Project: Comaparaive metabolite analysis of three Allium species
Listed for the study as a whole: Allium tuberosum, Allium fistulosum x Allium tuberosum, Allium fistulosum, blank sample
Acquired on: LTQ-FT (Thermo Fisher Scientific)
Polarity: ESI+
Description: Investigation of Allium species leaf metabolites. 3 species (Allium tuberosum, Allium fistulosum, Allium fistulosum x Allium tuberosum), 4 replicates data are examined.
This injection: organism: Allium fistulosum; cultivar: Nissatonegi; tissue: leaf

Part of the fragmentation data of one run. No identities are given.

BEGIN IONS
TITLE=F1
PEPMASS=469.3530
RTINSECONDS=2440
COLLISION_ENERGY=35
207.1214 95
331.2935 98
355.0247 272
368.3871 84
394.7555 79
396.9257 83
422.8960 111
424.9836 534
425.9638 203
428.0025 189
451.3623 307
452.9088 999
454.0167 609
454.9500 84
END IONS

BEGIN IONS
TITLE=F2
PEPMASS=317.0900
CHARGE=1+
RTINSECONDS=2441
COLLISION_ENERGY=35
148.0760 170
159.0098 209
228.7821 199
261.0525 733
261.9802 195
273.0408 485
274.0979 180
276.0600 242
278.9880 261
294.8277 190
298.2068 999
299.0751 323
307.9987 359
315.0939 260
END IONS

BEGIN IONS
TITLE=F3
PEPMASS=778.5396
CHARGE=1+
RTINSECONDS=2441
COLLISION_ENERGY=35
371.9378 288
481.9748 240
500.3862 999
518.3588 864
561.9825 755
618.1514 231
631.3806 522
659.6489 540
672.7640 312
707.4803 321
732.1246 302
760.5631 569
761.2988 290
764.1628 244
END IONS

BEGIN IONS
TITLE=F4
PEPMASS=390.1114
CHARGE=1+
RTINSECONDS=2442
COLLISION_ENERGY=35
164.1366 698
165.1117 193
291.1203 256
308.0839 703
321.9424 217
333.2556 356
346.0197 300
348.9208 266
354.2244 431
371.3149 834
372.3999 999
374.8946 422
375.8872 418
381.7887 175
END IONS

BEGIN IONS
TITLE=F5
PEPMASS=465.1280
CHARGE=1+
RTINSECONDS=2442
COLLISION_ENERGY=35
195.2156 291
196.1564 398
239.1416 361
325.3593 414
334.8537 999
419.1622 225
426.7039 432
440.2346 219
441.8400 879
443.7737 307
446.4783 701
447.4762 726
448.8744 425
455.6950 237
END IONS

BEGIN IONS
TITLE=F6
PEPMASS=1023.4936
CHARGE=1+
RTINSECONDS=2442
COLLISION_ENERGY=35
620.9954 245
666.9016 270
680.1141 171
727.0423 240
745.4695 297
779.1630 354
791.0225 280
794.9312 176
810.1211 398
890.2485 258
891.0183 999
892.0403 181
991.9294 245
1005.8669 215
END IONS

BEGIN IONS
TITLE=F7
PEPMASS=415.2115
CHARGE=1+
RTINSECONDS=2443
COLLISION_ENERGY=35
127.0797 285
133.0448 920
247.0541 313
253.3077 155
259.0779 160
271.1680 605
276.9991 807
279.0645 327
295.0792 999
332.1425 153
333.2852 392
368.9793 857
396.2513 341
397.2682 271
END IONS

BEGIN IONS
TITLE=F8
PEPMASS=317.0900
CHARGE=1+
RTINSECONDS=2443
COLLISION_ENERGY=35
209.1921 184
220.9942 119
222.8277 116
245.0774 129
256.1603 127
260.9998 999
262.0356 351
271.2554 145
272.8510 422
274.0934 484
280.2283 276
292.2896 103
298.2230 508
299.1655 204
END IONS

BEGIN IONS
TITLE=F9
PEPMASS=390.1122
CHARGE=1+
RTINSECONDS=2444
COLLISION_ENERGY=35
149.0422 97
150.0515 60
224.2070 72
281.0750 93
282.0321 134
296.9734 345
298.0251 999
308.0311 181
341.0367 63
344.4059 64
362.2304 73
363.1315 80
371.3656 71
372.0386 328
END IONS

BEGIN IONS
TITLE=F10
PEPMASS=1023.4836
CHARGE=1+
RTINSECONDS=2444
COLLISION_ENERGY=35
546.0676 377
554.0463 325
603.6582 301
665.9647 330
668.0796 247
686.5249 268
779.1952 426
791.2876 376
809.7094 480
823.5270 185
891.1475 999
899.5225 185
909.2332 431
1005.7944 190
END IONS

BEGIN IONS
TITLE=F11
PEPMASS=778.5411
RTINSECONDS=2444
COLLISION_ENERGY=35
253.0417 114
397.2367 118
500.4570 999
518.2818 198
541.1886 335
611.8714 132
630.0480 105
650.7027 124
662.0570 173
705.2548 164
731.7770 282
742.2329 227
760.2256 159
762.0283 104
END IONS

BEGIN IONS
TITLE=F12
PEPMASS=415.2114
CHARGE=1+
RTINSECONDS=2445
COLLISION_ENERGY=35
119.0441 999
127.1319 110
133.0541 204
151.0096 50
246.9874 105
259.1079 43
271.2559 101
276.9148 172
279.0981 135
295.1251 375
326.9840 47
368.7534 57
397.2664 115
END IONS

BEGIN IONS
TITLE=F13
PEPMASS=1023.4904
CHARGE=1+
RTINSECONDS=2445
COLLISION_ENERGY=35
609.5885 332
619.3765 127
745.2939 127
778.2509 213
791.3175 241
827.0443 429
850.9987 233
891.0267 999
934.7365 426
979.7457 322
980.6177 90
995.1874 504
1004.1775 97
1007.8848 316
END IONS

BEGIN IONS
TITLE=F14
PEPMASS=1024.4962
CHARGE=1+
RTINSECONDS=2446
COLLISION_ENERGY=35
491.2861 761
534.8055 351
554.4154 200
577.4072 256
745.5955 116
792.3558 169
830.2815 616
860.1013 160
892.1775 999
895.8000 532
920.8801 577
963.7876 331
1003.9417 160
1012.3091 727
END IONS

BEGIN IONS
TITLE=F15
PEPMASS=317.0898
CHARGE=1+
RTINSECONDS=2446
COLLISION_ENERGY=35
167.1053 198
241.2972 158
242.1042 170
248.1983 190
257.0629 179
261.0494 999
261.9678 263
271.3054 382
274.1081 345
278.2630 252
279.1330 362
288.9726 182
299.1666 514
308.9696 354
END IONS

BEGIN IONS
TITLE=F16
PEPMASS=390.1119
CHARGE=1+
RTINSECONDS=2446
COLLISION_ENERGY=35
137.0550 290
164.2054 600
165.1118 256
234.2283 265
297.0948 323
307.9500 820
318.1978 298
341.2422 302
363.3930 293
371.4449 327
372.3607 999
375.1358 730
375.9526 500
387.0042 257
END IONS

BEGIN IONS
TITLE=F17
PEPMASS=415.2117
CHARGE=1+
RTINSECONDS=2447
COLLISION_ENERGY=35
117.1167 42
119.0759 999
127.0368 89
132.9988 191
247.0983 65
259.1128 45
271.2856 77
277.0145 163
279.1322 73
295.1196 304
368.8217 64
397.2483 60
END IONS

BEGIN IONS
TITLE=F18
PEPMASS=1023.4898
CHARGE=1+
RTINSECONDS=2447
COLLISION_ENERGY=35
566.1393 243
575.3546 304
604.9185 378
666.9865 699
678.5369 268
730.3959 999
777.8311 654
791.0004 412
851.9393 493
891.0367 950
892.4170 391
909.1704 645
931.9050 387
979.5291 589
END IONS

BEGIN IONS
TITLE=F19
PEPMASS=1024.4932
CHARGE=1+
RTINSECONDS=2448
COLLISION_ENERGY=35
398.3171 131
426.9569 137
745.4252 999
780.1543 155
892.0828 276
949.4584 336
961.0068 961
968.5095 352
978.5303 179
988.2606 784
END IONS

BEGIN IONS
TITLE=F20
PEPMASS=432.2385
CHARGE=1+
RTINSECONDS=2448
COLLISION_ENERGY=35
312.2567 207
341.8375 144
344.1987 940
364.9715 266
388.8204 392
397.9931 165
400.0474 427
410.1436 172
411.2750 143
413.3288 476
414.3543 999
415.2499 372
418.9200 179
422.8229 694
END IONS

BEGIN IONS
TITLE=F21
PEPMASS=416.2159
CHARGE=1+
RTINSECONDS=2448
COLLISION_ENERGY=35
119.0250 999
120.1219 352
127.0806 224
133.1483 157
151.1907 101
248.0689 117
271.2007 295
277.0589 233
278.2116 121
295.0726 248
296.1625 285
369.2724 132
369.9439 326
398.3625 131
END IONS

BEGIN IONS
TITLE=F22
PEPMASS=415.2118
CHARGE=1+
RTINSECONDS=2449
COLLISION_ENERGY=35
119.1225 999
127.1061 99
133.1045 238
151.1841 57
247.0694 119
271.0639 46
277.0035 185
279.1280 92
295.0497 338
369.0681 60
397.2597 67
END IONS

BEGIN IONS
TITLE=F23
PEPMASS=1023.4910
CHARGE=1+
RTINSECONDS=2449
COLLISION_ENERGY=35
339.3638 156
395.0240 111
510.2753 198
620.3841 182
665.8487 173
666.9333 186
778.6177 162
800.3306 499
810.7544 96
855.9254 300
890.0242 208
890.9679 373
1004.6504 239
1007.3756 999
END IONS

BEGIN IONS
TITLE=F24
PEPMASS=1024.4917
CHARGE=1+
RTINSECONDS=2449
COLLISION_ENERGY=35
568.0811 234
600.3423 886
640.6467 363
726.7016 707
745.5198 338
790.2581 472
810.0050 267
865.9404 184
891.1018 999
893.8386 220
924.3693 959
965.3955 568
1006.5576 184
END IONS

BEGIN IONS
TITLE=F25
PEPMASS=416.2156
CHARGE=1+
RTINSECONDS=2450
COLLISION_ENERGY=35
119.1439 999
120.1050 597
133.1029 205
271.2414 243
295.1002 158
296.1363 320
328.1198 161
333.2794 190
353.0234 154
370.0524 474
387.7812 163
396.2069 116
398.3446 272
407.2249 212
END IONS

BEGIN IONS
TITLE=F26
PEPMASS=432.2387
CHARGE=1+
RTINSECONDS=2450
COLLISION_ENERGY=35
288.8995 239
310.2298 244
341.2869 282
343.2002 198
344.0376 363
352.9858 170
357.0263 140
370.2655 192
381.1011 139
398.1148 140
399.1761 133
414.9883 999
415.9480 169
420.6773 223
END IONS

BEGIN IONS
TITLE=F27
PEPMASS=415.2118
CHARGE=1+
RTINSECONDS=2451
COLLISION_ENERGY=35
119.1221 999
127.1208 135
133.1211 232
151.0059 48
247.0779 118
259.1307 49
271.0265 90
276.9899 201
279.1487 124
295.0176 401
333.0557 49
368.7841 132
397.1140 116
406.9696 63
END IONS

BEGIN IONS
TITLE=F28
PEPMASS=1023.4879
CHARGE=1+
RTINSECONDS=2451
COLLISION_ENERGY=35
369.3022 243
603.3693 512
681.3687 333
708.0039 393
729.4547 332
767.0789 270
777.0769 267
870.0935 186
871.1566 234
874.7107 711
890.6770 999
891.2933 924
947.5747 609
987.2291 270
END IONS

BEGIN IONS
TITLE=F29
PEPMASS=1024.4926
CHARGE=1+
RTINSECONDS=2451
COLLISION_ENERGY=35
524.0264 872
684.5251 984
725.0410 569
736.8745 297
755.4150 596
762.9850 393
792.3314 683
878.1400 363
889.8773 296
890.8672 297
949.4320 271
976.4214 999
1005.4446 421
1011.2909 347
END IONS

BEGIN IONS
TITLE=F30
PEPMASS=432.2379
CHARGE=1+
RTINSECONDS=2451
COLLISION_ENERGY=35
319.7476 166
339.3469 254
342.0484 402
344.1057 999
345.2473 129
368.1394 213
385.9317 173
390.3919 137
396.0209 164
398.9900 135
400.2397 325
402.8422 411
413.4967 480
415.3300 479
END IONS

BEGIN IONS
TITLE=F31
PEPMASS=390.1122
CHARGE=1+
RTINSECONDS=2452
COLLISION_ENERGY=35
136.9741 181
151.0435 250
164.2103 225
165.0456 267
209.1209 206
284.8846 197
308.0008 936
315.6807 260
344.3520 383
358.3834 222
362.0080 239
371.4414 413
372.2759 999
375.0173 431
END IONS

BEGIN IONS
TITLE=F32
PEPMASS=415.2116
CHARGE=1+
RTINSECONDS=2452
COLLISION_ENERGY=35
119.1583 999
127.1521 124
133.1497 167
247.0592 89
259.0869 65
271.3107 71
277.0827 162
279.0773 128
295.0947 341
333.2830 78
368.8675 221
397.2798 74
399.2928 60
406.7900 74
END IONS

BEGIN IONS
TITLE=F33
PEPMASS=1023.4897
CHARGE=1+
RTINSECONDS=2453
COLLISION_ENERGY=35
423.2903 71
563.2611 60
566.9993 89
658.1566 310
666.7607 63
681.1930 96
777.8860 94
791.6063 276
874.3082 121
890.9608 999
891.6766 309
908.9913 272
930.0814 81
980.9941 87
END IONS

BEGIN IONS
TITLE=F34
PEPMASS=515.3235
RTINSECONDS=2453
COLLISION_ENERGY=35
381.0276 49
384.9143 43
469.0829 999
497.1669 64
501.0604 176
END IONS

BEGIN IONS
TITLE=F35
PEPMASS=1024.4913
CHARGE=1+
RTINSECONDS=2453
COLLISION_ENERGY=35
418.0670 200
610.8240 171
700.4789 777
834.6422 497
844.4875 151
862.5664 457
878.1470 171
891.9288 344
946.2313 305
965.0796 999
990.1837 412
1003.1627 151
1006.3546 218
1007.0304 286
END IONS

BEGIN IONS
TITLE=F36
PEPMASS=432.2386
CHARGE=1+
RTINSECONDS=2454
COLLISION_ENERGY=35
273.0078 97
292.8739 111
336.3898 127
341.1233 128
343.3273 433
344.1054 999
364.3428 155
380.4264 114
381.7935 150
385.7696 106
396.9416 132
413.3732 218
416.2057 108
422.7994 135
END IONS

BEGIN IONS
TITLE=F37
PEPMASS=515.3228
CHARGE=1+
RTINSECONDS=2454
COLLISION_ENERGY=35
381.0119 53
384.8880 53
424.9067 69
469.0502 999
486.6902 45
497.2471 100
500.1616 108
501.1016 227
END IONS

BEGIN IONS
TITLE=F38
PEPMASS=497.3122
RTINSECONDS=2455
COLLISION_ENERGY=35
173.1679 84
243.2588 97
259.2451 65
285.2938 67
303.2466 94
315.3355 88
317.3006 76
327.2765 75
335.2906 999
351.3426 137
369.2403 207
443.2859 296
461.3599 188
479.3292 309
END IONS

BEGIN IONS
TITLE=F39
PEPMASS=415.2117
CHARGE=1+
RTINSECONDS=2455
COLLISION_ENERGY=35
119.1246 999
127.0521 95
133.0705 258
247.0211 94
271.2375 231
277.1407 214
279.1140 91
295.1993 373
326.9768 262
332.3125 157
368.9553 546
396.2776 101
397.1583 139
399.2155 149
END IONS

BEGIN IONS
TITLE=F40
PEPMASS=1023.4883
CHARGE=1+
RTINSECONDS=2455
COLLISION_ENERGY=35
451.2408 106
463.0621 195
623.2968 401
630.2227 165
679.0065 307
778.0812 222
782.6774 569
791.2903 136
803.7418 117
868.9952 165
890.0679 159
891.1423 999
891.8717 123
994.2654 412
END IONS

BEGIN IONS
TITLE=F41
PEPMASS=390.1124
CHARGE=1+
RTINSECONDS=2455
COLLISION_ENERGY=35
137.0262 153
164.1765 328
165.1677 153
169.1845 132
191.2384 201
275.9619 150
308.0253 852
322.0406 228
335.6595 200
346.2159 140
371.1680 549
372.4256 999
375.1153 371
376.0497 212
END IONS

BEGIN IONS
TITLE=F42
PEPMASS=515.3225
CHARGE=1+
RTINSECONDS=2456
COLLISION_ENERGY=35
153.0989 45
249.1000 63
380.9914 58
384.8490 87
424.8824 163
425.9621 55
469.1082 999
486.0735 46
496.7231 90
497.4058 151
498.5164 63
499.3278 46
499.9861 119
501.0309 701
END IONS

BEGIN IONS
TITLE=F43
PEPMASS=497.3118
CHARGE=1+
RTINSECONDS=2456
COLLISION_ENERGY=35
185.1358 80
259.1545 70
261.3013 213
303.3312 97
315.2772 73
317.1978 90
333.3671 93
335.3497 999
351.3085 165
369.2060 201
405.3377 74
443.3194 333
461.2584 210
479.3553 238
END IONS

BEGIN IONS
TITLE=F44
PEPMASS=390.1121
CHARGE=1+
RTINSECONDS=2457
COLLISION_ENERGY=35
164.1221 197
259.8265 182
264.1138 199
308.0139 999
322.2435 151
333.0818 165
334.8477 148
344.2718 427
349.1589 231
362.3094 272
371.2832 338
372.2879 873
374.9828 765
375.8723 234
END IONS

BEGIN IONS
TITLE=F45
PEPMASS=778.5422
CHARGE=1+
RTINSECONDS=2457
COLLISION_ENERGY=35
500.4347 682
501.5190 399
505.0317 311
518.3469 999
556.0666 229
557.3931 277
569.2160 277
594.4444 499
612.2104 322
695.2523 221
742.7482 387
746.1407 818
750.7758 378
759.5724 378
END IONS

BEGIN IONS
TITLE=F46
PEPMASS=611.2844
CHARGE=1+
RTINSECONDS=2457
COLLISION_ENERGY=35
195.0817 138
236.1356 70
366.2344 116
369.1731 112
397.2683 424
398.2358 972
399.2396 151
436.2698 69
437.2488 130
448.2117 415
449.2486 999
450.1655 164
578.2485 344
579.2806 97
END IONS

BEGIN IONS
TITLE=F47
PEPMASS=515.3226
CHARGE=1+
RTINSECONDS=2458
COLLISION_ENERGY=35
153.0143 94
249.1193 103
282.8812 43
384.8592 197
424.9073 225
425.9117 125
469.0604 875
486.1880 50
496.6618 97
497.3110 310
498.4050 83
499.1647 85
500.1224 380
501.0658 999
END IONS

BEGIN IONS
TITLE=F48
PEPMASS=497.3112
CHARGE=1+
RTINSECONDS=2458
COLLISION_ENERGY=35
243.2447 93
259.2250 73
261.2942 154
303.3274 70
315.3407 93
317.3332 88
327.3849 125
335.2850 999
351.2310 124
369.2229 150
387.2091 77
443.2545 250
461.3329 182
479.3497 299
END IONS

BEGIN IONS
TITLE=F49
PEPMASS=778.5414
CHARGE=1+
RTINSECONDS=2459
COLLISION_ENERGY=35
272.2201 144
500.3154 999
518.1957 785
530.8738 212
557.3276 194
603.4061 123
663.0720 291
708.1306 149
734.4232 415
742.3225 207
748.8187 180
760.2623 310
762.1091 400
763.7326 237
END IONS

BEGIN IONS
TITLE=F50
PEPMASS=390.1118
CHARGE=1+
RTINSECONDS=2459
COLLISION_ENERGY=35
154.1247 134
164.1678 368
165.1478 157
251.1527 295
308.1004 999
315.1312 134
331.3317 146
348.3015 243
364.0271 136
371.2693 694
372.1425 765
375.0184 781
375.9262 362
380.9947 320
END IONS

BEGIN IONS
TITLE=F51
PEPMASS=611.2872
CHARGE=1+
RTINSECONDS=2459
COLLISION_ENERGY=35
195.0678 123
366.2465 99
368.1759 59
369.2104 91
397.2774 471
398.2610 925
399.3088 169
436.2771 83
437.2123 112
448.1936 387
449.2112 999
450.2793 180
578.2310 306
579.3203 84
END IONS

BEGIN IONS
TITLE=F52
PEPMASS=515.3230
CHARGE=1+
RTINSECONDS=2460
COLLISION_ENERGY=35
152.9730 82
249.1315 158
282.9801 50
361.2593 48
384.8688 201
424.1408 45
424.9659 238
425.9023 104
469.0367 484
497.1686 475
498.3701 99
499.2587 117
500.1435 383
501.1252 999
END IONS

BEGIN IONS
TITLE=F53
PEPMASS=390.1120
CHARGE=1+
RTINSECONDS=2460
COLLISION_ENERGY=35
137.1290 160
151.0796 122
164.0588 174
307.9582 913
330.3696 140
333.1194 187
344.1719 148
347.0670 124
349.0198 180
371.2526 398
372.3203 999
374.1383 124
375.4617 269
376.2845 285
END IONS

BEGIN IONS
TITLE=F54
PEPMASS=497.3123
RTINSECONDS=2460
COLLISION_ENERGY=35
243.2016 92
261.2586 213
285.2332 65
303.2125 77
327.3532 74
333.1951 75
335.2891 999
341.2787 77
351.2610 172
369.3167 159
387.3474 67
443.2455 302
461.2769 157
479.3253 265
END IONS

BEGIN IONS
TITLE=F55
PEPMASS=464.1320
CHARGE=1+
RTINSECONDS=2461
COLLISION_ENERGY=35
193.9999 198
195.1534 999
196.0453 202
207.0742 336
208.0597 242
208.9295 498
210.0167 223
341.1399 215
372.0096 181
377.8941 290
410.4659 188
427.3786 398
445.5376 650
446.4454 706
END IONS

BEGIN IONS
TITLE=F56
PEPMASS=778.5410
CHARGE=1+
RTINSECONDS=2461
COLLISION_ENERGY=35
283.0950 431
500.3232 999
518.2816 772
536.5079 255
584.9536 312
613.1906 334
631.1224 384
671.9882 275
705.5938 296
732.4092 362
742.5932 320
750.9742 428
760.4499 425
761.6509 344
END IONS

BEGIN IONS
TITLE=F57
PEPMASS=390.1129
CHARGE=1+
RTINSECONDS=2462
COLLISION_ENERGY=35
164.1853 190
165.1570 136
307.9975 842
314.3426 149
322.1064 185
331.1921 140
343.3212 161
343.9908 190
345.9113 162
357.1476 125
361.9641 127
371.2527 541
372.3813 999
374.8820 416
END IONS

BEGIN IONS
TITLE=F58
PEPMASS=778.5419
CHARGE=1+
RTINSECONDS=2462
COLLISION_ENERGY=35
426.7630 165
500.3088 978
518.3487 999
547.6301 240
556.7955 450
559.1649 192
595.5989 137
615.7265 173
631.0045 271
647.4775 208
704.7636 198
731.9531 181
758.7032 162
760.4496 523
END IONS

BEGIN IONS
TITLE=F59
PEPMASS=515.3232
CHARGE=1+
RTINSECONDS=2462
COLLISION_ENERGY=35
153.1136 66
249.0627 114
384.8509 169
424.9045 216
425.9540 92
469.0766 181
497.2084 307
498.3752 66
499.1967 89
500.0275 264
501.0645 999
END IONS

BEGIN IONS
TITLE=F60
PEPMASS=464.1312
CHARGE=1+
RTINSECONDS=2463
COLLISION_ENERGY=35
193.1619 272
195.0604 885
208.0679 376
209.0231 749
297.2226 221
365.2216 258
397.9680 214
405.8224 219
407.9148 187
420.9974 318
445.4922 999
446.3437 623
455.0373 408
455.7022 175
END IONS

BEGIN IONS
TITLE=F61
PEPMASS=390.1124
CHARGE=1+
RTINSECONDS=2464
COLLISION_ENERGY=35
137.1628 121
281.9362 116
288.2691 92
308.0624 999
322.0621 167
332.1835 127
343.0211 216
347.1710 99
349.0838 180
362.8685 115
371.1772 275
372.2851 486
375.0152 152
376.0057 156
END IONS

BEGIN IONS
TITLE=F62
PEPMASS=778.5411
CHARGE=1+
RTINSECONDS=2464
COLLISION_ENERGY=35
284.2234 204
500.4307 999
504.5885 200
518.2966 303
541.4332 242
595.4321 218
626.5543 436
647.3137 220
714.8423 220
732.3992 202
742.1887 193
758.6337 198
760.2878 391
761.7436 294
END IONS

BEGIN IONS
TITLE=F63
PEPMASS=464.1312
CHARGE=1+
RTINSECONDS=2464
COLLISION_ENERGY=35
193.1381 226
195.1157 486
196.1804 152
209.1654 698
367.9395 182
380.9945 147
391.1164 187
407.1267 195
417.8855 217
422.4822 177
423.4646 360
443.2568 404
445.3180 813
446.3864 999
END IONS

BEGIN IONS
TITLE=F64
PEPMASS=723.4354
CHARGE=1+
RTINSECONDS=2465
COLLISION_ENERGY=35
253.2198 999
255.0833 108
271.2943 702
283.2597 60
379.2617 117
397.3677 186
399.2442 102
415.3050 292
417.3218 99
433.1801 139
577.3004 179
579.2816 772
680.5825 68
705.2150 113
END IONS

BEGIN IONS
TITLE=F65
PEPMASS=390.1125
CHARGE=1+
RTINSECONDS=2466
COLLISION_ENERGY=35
270.9990 94
303.2763 103
307.3714 138
308.0805 999
318.1522 137
322.0585 201
344.1499 163
345.8959 216
349.1017 201
371.3316 433
372.3534 696
375.1363 213
375.9036 268
378.9791 166
END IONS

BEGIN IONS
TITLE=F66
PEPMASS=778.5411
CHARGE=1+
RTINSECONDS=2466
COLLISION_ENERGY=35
281.2472 166
333.2454 154
371.3093 180
444.8651 139
500.4174 999
518.2995 252
583.7681 269
623.7205 195
637.6591 148
702.9445 137
720.1691 250
742.5498 460
759.2197 267
760.3363 390
END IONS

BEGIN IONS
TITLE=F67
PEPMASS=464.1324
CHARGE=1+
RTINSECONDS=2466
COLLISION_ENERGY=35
194.1881 427
195.0029 836
207.1386 345
209.0264 999
288.1316 329
372.2931 209
420.2014 302
422.7767 199
432.4152 307
440.8943 254
445.5401 936
446.2877 802
451.9008 202
454.8213 191
END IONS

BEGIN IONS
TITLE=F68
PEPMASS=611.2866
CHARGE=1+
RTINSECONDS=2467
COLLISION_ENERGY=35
195.1632 141
365.1838 55
366.2351 112
368.1620 57
369.1880 103
397.2359 418
398.2311 937
399.2039 178
437.2017 119
448.2493 419
449.2423 999
450.2019 202
578.2388 315
579.3338 70
END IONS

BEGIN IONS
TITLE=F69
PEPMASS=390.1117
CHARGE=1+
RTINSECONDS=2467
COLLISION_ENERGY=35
137.1086 172
165.1316 189
251.0275 262
307.9974 794
321.8658 152
346.1633 274
348.3197 200
349.2186 433
354.1030 299
368.3657 198
371.3421 422
372.4052 999
375.1157 153
376.1473 194
END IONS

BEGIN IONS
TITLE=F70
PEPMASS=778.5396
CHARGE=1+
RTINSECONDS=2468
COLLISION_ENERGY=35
500.2886 999
518.3787 143
559.6240 156
578.8447 114
590.9815 184
606.6220 147
626.0010 141
631.3126 190
704.8414 311
714.5712 268
731.9880 208
742.5644 162
760.1668 555
760.9755 131
END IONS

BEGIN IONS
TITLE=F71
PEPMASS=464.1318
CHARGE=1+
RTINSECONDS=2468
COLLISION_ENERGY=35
193.0117 129
195.1570 831
209.0850 456
210.0524 150
267.3188 172
394.6580 199
400.1870 274
409.0952 118
422.9594 238
445.4677 999
446.2919 466
448.1718 128
449.1247 252
461.9472 123
END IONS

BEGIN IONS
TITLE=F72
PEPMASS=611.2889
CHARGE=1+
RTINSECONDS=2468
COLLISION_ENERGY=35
195.0380 104
196.0254 59
366.2762 127
369.1909 92
397.2581 370
398.2446 999
399.2878 173
436.2243 82
437.1497 147
448.2661 419
449.2377 908
450.2042 194
578.2322 273
579.3028 90
END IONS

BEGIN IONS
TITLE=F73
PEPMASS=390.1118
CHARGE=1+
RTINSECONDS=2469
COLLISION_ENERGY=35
137.0454 218
165.1316 194
307.9907 999
321.9036 208
330.9435 116
333.0269 165
343.9886 268
346.3249 168
353.1154 206
354.2526 327
358.2265 152
361.3612 162
372.3584 341
375.8398 165
END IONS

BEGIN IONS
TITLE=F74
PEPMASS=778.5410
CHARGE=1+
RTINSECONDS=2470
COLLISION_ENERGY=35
447.1762 463
500.4541 999
504.9048 251
518.4791 452
541.5753 267
556.2623 282
597.6674 228
647.0232 431
700.9870 321
703.2851 305
704.8718 235
757.9984 266
759.9174 597
760.6201 407
END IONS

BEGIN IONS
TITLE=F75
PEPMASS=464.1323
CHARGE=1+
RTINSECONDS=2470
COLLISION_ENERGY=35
193.1924 294
194.1739 259
195.0364 896
207.0912 211
208.0561 408
209.1075 946
210.1753 210
211.0849 217
267.0246 279
288.0363 207
431.6676 260
445.3333 999
446.2708 768
454.7721 313
END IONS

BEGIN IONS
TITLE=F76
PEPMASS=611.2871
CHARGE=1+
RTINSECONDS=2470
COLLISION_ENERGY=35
195.0706 138
365.2687 79
366.2740 125
369.1809 100
397.2426 431
398.2707 948
399.2500 165
436.1787 83
437.1674 139
448.2203 445
449.2261 999
450.2302 204
578.2822 291
579.2537 78
END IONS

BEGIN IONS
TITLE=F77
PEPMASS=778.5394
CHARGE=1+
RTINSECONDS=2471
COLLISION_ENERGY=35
397.1291 101
452.9329 317
500.2838 999
518.3793 101
519.7576 106
565.3317 96
595.4263 95
616.5589 100
655.5458 107
705.8582 145
717.4305 104
720.0120 99
732.1779 198
759.9498 243
END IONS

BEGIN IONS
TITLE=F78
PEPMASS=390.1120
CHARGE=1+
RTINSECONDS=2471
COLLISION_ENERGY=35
164.1702 165
208.2551 130
308.0984 917
314.9288 211
322.1003 337
343.1193 207
344.3875 218
345.7401 165
348.9679 291
353.2019 218
357.9442 174
371.3020 216
372.2784 999
375.0376 245
END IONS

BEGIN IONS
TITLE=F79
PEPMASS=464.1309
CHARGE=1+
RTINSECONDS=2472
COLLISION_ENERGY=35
193.1375 165
194.1080 245
195.0789 999
209.0475 363
211.1447 182
288.0752 324
418.3625 263
440.4851 147
445.2349 227
446.2554 449
447.2403 161
449.0864 277
454.6906 151
462.2450 144
END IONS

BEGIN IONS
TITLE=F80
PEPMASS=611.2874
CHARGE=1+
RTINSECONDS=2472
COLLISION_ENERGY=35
195.1011 142
366.2712 115
368.2554 66
369.2294 88
397.2815 401
398.2834 999
399.3442 150
436.2878 63
437.2173 131
448.2217 420
449.2309 965
450.2571 187
578.3034 298
579.2780 76
END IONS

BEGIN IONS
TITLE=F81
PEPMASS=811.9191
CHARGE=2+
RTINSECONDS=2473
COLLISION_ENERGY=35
666.3206 99
680.2683 327
681.0583 172
722.7663 93
723.5877 57
736.9800 999
738.0588 60
788.3763 142
789.0847 61
793.7463 74
802.2596 68
1066.5630 55
1164.5308 61
1165.6002 160
END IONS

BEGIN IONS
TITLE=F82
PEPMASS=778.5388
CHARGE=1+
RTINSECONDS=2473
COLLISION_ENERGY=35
372.9499 160
479.2203 239
500.3817 999
518.4327 338
543.0377 176
609.2399 212
631.0021 269
632.6075 167
655.5950 180
671.5953 156
704.8553 394
742.1431 202
760.5673 225
764.1077 317
END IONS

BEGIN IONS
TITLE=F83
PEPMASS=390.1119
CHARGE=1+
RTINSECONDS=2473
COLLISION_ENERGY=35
297.9092 397
306.9674 141
308.0085 999
321.9941 416
329.2017 105
348.6729 107
354.2076 106
362.1601 208
371.2951 297
372.1704 621
374.9366 164
376.1323 121
377.0569 122
380.9785 124
END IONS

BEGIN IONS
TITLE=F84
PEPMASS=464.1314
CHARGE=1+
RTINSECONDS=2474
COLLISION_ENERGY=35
193.1187 271
194.1037 529
195.1298 551
208.1555 364
208.9496 779
210.8502 294
288.0276 221
326.1975 245
383.2911 399
418.1601 272
436.4532 360
445.5262 720
446.3951 999
454.8741 307
END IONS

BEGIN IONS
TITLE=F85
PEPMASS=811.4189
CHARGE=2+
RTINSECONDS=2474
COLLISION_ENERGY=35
666.3599 53
680.1168 402
681.0184 97
722.6571 127
736.8338 999
788.0096 181
793.2224 69
794.0811 47
801.6572 58
1065.4403 55
1066.4857 48
1164.4764 129
1165.5004 108
1221.5128 49
END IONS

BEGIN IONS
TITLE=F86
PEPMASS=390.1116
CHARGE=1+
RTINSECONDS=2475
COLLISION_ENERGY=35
164.0693 292
245.2001 243
279.0468 352
282.2264 358
291.0174 344
308.0115 999
352.2263 222
358.2868 438
362.1470 458
371.2667 906
372.3915 542
374.7844 329
375.9216 261
381.0075 424
END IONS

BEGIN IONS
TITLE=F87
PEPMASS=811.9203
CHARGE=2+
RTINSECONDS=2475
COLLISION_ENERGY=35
666.2566 126
680.2686 441
681.0207 162
722.8357 105
736.4731 194
737.0757 999
738.0177 80
788.3402 160
789.1103 112
793.6708 79
802.2076 102
1066.5256 85
1164.4761 82
1165.5431 170
END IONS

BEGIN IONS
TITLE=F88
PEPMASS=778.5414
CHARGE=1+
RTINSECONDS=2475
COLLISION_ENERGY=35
334.2595 130
356.8232 160
396.3752 121
500.2722 999
504.5494 135
518.2875 477
520.1328 154
556.8600 194
558.8033 135
693.0776 130
704.9898 127
731.6370 115
742.6469 168
759.9619 147
END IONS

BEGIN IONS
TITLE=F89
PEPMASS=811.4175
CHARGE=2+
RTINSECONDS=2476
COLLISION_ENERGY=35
666.1153 218
680.1161 968
681.0775 134
722.3635 133
723.0609 157
736.3109 999
736.9111 825
737.6145 347
788.1310 329
793.2664 129
1065.4619 147
1164.5364 285
1165.5146 152
1221.5713 131
END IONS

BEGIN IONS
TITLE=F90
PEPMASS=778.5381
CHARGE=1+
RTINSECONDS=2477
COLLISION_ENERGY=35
281.1317 135
401.7130 147
429.8717 102
446.5139 140
500.4252 999
518.1810 129
553.6662 121
605.8039 121
633.0184 424
685.3853 131
742.5113 228
755.0609 128
760.3795 180
762.2786 156
END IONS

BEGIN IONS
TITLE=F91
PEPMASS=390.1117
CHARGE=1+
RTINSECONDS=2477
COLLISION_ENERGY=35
136.9642 174
164.1040 324
165.1329 311
203.9802 245
298.2781 249
307.8552 999
316.3326 248
343.9181 166
351.3457 158
361.9776 233
371.3744 563
372.4050 649
374.9722 214
376.0675 367
END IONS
